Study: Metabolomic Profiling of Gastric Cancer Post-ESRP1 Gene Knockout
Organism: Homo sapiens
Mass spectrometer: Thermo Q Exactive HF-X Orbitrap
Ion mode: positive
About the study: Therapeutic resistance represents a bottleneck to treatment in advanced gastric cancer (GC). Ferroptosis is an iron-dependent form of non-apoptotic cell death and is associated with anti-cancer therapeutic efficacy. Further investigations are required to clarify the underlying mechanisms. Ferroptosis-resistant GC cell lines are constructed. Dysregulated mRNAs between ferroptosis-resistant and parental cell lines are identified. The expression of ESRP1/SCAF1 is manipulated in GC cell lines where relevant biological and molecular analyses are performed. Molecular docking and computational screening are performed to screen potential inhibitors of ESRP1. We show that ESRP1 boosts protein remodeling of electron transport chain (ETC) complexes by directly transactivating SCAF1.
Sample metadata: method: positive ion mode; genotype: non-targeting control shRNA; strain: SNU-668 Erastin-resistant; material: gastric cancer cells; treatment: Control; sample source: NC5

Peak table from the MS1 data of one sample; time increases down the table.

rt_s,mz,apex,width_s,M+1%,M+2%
224,100.025,1.0e7,7,-,-
224,88.076,6.5e6,5,-,-
224,84.067,2.0e6,8,-,-
224,506.582,1.5e6,5,73,-
224,1037.512,1.4e6,4,-,-
224,85.085,1.3e7,3,-,-
224,114.074,9.9e6,11,-,-
224,82.014,8.0e6,6,-,-
224,438.197,1.2e6,5,-,-
224,1036.510,1.1e6,6,189,-
225,626.902,1.2e6,6,-,-
225,627.302,1.1e6,5,-,-
225,789.119,8.2e5,5,-,-
225,777.634,8.4e6,5,139,-
225,783.377,2.5e6,5,71,-
225,783.126,1.5e6,5,129,-
225,788.868,7.4e5,5,94,-
226,83.536,8.8e6,12,-,-
226,777.884,1.4e7,6,55,-
227,102.092,1.0e7,6,-,-
227,82.014,8.5e6,4,-,-
227,784.128,1.5e6,3,-,-
227,467.322,1.1e6,5,-,-
227,281.095,1.0e6,3,-,-
227,103.112,7.7e6,3,-,-
227,627.103,1.6e6,5,-,-
228,100.025,9.8e6,3,-,-
229,564.358,1.5e6,2,-,-
230,88.076,6.3e6,5,-,-
231,83.536,9.2e6,7,-,-
231,95.044,8.2e6,2,-,-
231,593.905,3.9e6,18,-,-
231,948.713,1.6e6,8,-,-
231,235.670,7.5e5,2,-,-
232,758.971,2.3e6,6,-,-
232,742.381,1.5e6,21,-,-
232,102.092,1.0e7,8,-,-
232,74.033,2.4e6,3,-,-
232,759.171,2.2e6,8,-,-
232,948.463,1.6e6,10,-,-
